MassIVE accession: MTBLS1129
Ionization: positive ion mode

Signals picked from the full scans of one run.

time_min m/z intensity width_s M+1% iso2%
5.47 703.577 2.1e3 3 - -
5.47 245.917 2.2e3 6 - -
5.48 168.027 2.9e3 2 - -
5.48 146.979 2.1e3 4 - -
5.49 337.234 4.0e3 5 - -
5.49 256.951 2.9e3 3 - -
5.50 293.209 7.7e3 5 15 -
5.50 215.927 2.1e3 3 - -
5.50 395.325 5.2e3 3 29 -
5.50 435.317 2.6e3 3 - -
5.50 393.309 2.1e3 3 - -
5.50 217.632 2.0e3 2 - -
5.51 457.230 8.6e3 3 20 -
5.51 311.149 2.4e3 4 - -
5.51 280.099 7.7e3 2 - -
5.51 345.883 6.2e3 2 - -
5.51 77.039 3.1e3 1 - -
5.51 192.940 3.0e3 2 - -
5.51 200.939 2.5e3 2 - -
5.51 361.868 2.1e3 1 - -
5.52 282.903 4.0e3 3 - -
5.52 225.914 2.9e3 4 - -
5.54 531.265 5.2e3 2 28 -
5.54 249.915 2.6e3 8 - -
5.54 217.104 2.2e3 4 - -
5.54 147.035 2.2e3 3 - -
5.54 272.200 3.4e3 3 - -
5.55 154.003 2.9e3 162 - -
5.55 318.300 1.2e4 3 20 -
5.55 258.278 3.5e3 2 - -
5.55 125.087 2.0e3 2 - -
5.58 282.903 3.8e3 6 - -
5.58 478.326 2.5e3 20 29 -
5.58 261.107 2.2e3 3 - -
5.59 260.925 2.5e3 1 - -
5.60 168.023 2.7e3 60 - -
5.60 440.335 2.5e3 3 - -
5.60 125.083 2.0e3 5 - -
5.61 100.957 2.0e3 55 - -
5.62 382.314 9.9e3 3 - -
5.62 175.132 6.1e3 3 12 -
5.62 383.323 1.9e3 3 - -
5.62 149.060 3.0e3 2 - -
5.62 375.216 2.9e3 3 19 -
5.62 217.107 2.4e3 2 - -
5.62 245.914 2.2e3 14 - -
5.62 103.074 2.0e3 3 - -
5.63 468.309 1.1e4 3 24 -
5.63 321.130 5.3e3 3 18 -
5.63 104.106 2.8e3 6 - -
5.63 247.894 1.9e3 3 - -
5.64 112.978 1.1e4 252 - -
5.64 437.195 3.0e3 11 - -
5.64 260.925 2.6e3 11 - -
5.64 263.198 5.3e3 2 - -
5.65 282.277 4.4e3 4 - -
5.65 229.942 1.9e3 18 - -
5.66 787.611 2.2e3 4 - -
5.66 240.965 1.9e3 3 - -
5.68 350.253 5.9e3 5 28 12
5.68 384.295 3.3e3 3 21 -
5.68 389.250 2.6e3 3 - -
5.69 494.320 2.8e3 4 27 -
5.69 125.087 2.3e3 5 - -
5.69 542.324 2.3e3 3 - -
5.69 125.084 2.1e3 3 - -
5.70 446.307 2.3e3 3 - -
5.70 446.315 2.4e3 3 - -
5.71 256.951 3.0e3 3 - -
5.71 149.081 2.2e3 4 - -
5.71 228.267 6.1e3 3 - -
5.71 241.175 2.5e3 3 - -
5.72 282.903 4.0e3 4 - -
5.72 225.911 3.2e3 8 - -
5.72 315.232 2.7e3 3 - -
5.73 217.104 2.8e3 6 - -
5.74 284.292 1.1e4 3 - -
5.74 264.268 4.0e3 3 - -
5.74 149.059 3.2e3 1 - -
5.74 384.242 2.2e3 3 30 -
5.74 625.244 2.2e3 3 33 -
5.75 322.271 7.6e3 3 21 -
5.75 266.284 3.9e3 3 - -
5.76 445.338 3.3e3 4 - -
5.76 358.167 2.3e3 3 - -
5.76 247.891 2.1e3 2 - -
5.77 217.101 2.4e3 3 - -
5.78 452.274 3.2e3 3 26 -
5.79 416.338 6.7e3 3 20 -
5.79 325.197 1.9e3 3 - -
5.80 337.271 3.5e3 7 - -
5.80 240.267 2.0e3 3 - -
5.81 478.290 5.8e3 7 28 -
5.81 282.907 3.9e3 6 - -
5.81 256.954 3.0e3 2 - -
5.81 516.307 2.8e3 3 27 -
5.81 266.638 5.6e3 5 32 -
5.82 242.282 3.9e3 4 21 -
5.82 374.317 2.2e3 4 - -
5.83 255.193 1.1e4 3 15 -
5.84 361.273 4.6e3 4 29 -
5.84 422.328 3.2e3 3 25 -
5.84 258.278 7.3e3 3 17 -
5.84 277.236 3.2e3 3 17 -
5.85 304.297 1.1e4 3 25 -
5.85 304.301 1.1e4 3 26 -
5.86 527.131 1.1e4 3 - -
5.86 325.197 2.2e3 3 - -
5.86 321.261 1.2e4 3 18 -
5.87 225.908 3.2e3 3 - -
5.87 217.101 2.7e3 2 - -
5.87 229.139 2.3e3 2 - -
5.88 256.299 4.1e3 4 - -
5.88 282.903 3.7e3 4 - -
5.88 125.087 2.5e3 9 - -
5.90 282.907 3.9e3 5 - -
5.90 284.292 5.2e3 3 - -
5.91 118.064 1.1e4 4 - -
5.91 279.647 5.5e3 3 30 -
5.91 437.190 2.8e3 31 - -
5.91 568.342 2.3e3 4 38 -
5.91 229.142 2.4e3 3 - -
5.91 542.319 2.3e3 3 30 -
5.92 291.646 5.0e3 3 32 -
5.92 229.942 1.9e3 6 - -
5.93 261.107 2.2e3 3 - -
5.93 291.196 3.5e3 3 - -
5.95 790.555 2.6e3 61 - -
5.95 442.350 5.5e3 3 - -
5.95 301.075 3.2e3 61 - -
5.95 217.101 2.7e3 3 - -
5.96 261.110 2.4e3 4 - -
5.96 482.325 1.1e4 3 21 -
5.96 527.291 3.6e3 3 - -
5.96 260.641 2.0e3 2 - -
5.97 125.085 2.6e3 5 - -
5.97 260.925 2.2e3 13 - -
5.98 225.908 3.1e3 5 - -
5.98 603.533 2.7e3 10 - -
5.98 659.246 2.7e3 3 41 -
5.98 237.002 2.2e3 4 - -
5.98 603.289 4.1e3 3 - -
5.99 302.214 7.4e3 3 18 -
5.99 303.645 6.1e3 3 34 -
5.99 643.280 2.3e3 3 - -
5.99 787.603 2.1e3 19 - -
5.99 703.575 4.4e3 23 - -
5.99 524.270 4.0e3 3 29 -
5.99 546.281 3.5e3 2 26 -
5.99 590.321 2.3e3 4 - -
6.00 479.186 4.8e3 3 20 -
6.00 497.197 3.6e3 3 23 -
6.00 540.237 3.3e3 3 - -
6.00 361.272 2.5e3 4 - -
6.00 516.242 2.3e3 3 - -
6.00 258.623 2.2e3 3 - -
6.00 500.271 2.2e3 3 - -
6.00 313.234 2.0e3 9 - -
6.01 473.202 2.2e3 3 - -
6.01 345.884 6.7e3 2 - -
6.01 273.955 6.2e3 45 - -
6.01 558.290 3.5e3 3 - -
6.01 77.039 3.3e3 1 - -
6.01 343.196 2.0e3 2 - -
6.02 330.122 2.5e3 3 - -
6.02 125.082 2.3e3 3 - -
6.02 437.371 2.1e3 3 - -
6.02 520.575 8.8e3 2 - -
6.02 628.290 8.1e3 3 35 -
6.02 321.624 6.6e3 3 34 -
6.02 333.622 5.0e3 2 39 -
6.02 271.656 4.7e3 3 - -
6.02 621.283 4.3e3 3 25 -
6.02 313.635 2.6e3 3 - -
6.02 431.313 2.5e3 3 34 -
6.02 588.316 2.3e3 3 35 -
6.02 544.580 2.3e3 2 - -
6.02 325.634 2.1e3 3 42 -
6.02 551.313 2.0e3 2 - -
6.03 327.079 3.5e3 2 24 -
6.03 645.283 2.7e3 4 - -
6.03 283.657 3.2e3 4 24 -
6.04 229.142 2.9e3 10 - -
6.05 530.287 2.3e3 7 - -
6.06 82.013 3.1e3 3 - -
6.06 282.903 3.8e3 3 - -
6.06 217.101 2.7e3 3 - -
6.06 125.087 2.7e3 8 - -
6.06 261.110 2.1e3 4 - -
6.07 289.153 2.9e3 3 - -
6.09 282.907 4.1e3 8 - -
6.10 236.999 2.3e3 14 - -
6.10 266.247 2.1e3 3 - -
6.11 225.908 3.3e3 4 - -
6.11 82.016 3.1e3 4 - -
6.11 115.962 4.2e3 116 - -
6.12 235.169 6.0e3 3 - -
6.12 603.531 2.5e3 9 - -
6.12 261.110 2.4e3 4 - -
6.13 386.325 4.2e3 3 - -
